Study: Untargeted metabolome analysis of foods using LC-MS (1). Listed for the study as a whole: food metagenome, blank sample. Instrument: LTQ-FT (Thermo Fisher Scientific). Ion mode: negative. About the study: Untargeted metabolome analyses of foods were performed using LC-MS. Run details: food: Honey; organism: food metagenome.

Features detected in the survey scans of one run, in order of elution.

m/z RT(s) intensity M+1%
450.220 783 2.8e4 -
782.279 783 2.8e4 -
401.105 783 2.6e4 -
254.058 783 2.5e4 -
520.154 783 2.4e4 -
451.141 783 2.4e4 -
417.100 783 2.0e4 -
377.064 783 1.9e4 -
473.110 785 3.5e4 -
435.110 785 3.3e4 -
842.103 785 2.5e4 -
412.114 785 1.7e4 -
483.069 787 4.8e4 -
520.209 787 4.7e4 -
561.630 787 4.7e4 -
605.186 787 4.4e4 -
389.115 787 4.0e4 -
517.135 787 3.6e4 -
161.044 787 3.3e4 -
701.180 787 3.1e4 -
269.065 787 2.9e4 -
451.067 787 2.8e4 -
505.134 787 2.8e4 -
551.155 787 2.8e4 -
509.145 787 2.5e4 -
359.095 787 2.5e4 -
469.115 787 2.4e4 -
517.591 787 2.4e4 -
421.131 787 2.3e4 -
445.152 787 2.2e4 -
561.160 788 4.5e4 -
840.138 788 4.2e4 -
1023.302 788 3.9e4 -
439.072 788 3.9e4 -
291.070 788 3.5e4 -
237.060 788 2.9e4 -
521.145 788 2.4e4 -
403.121 788 2.3e4 -
549.145 788 2.3e4 -
233.065 788 2.2e4 -
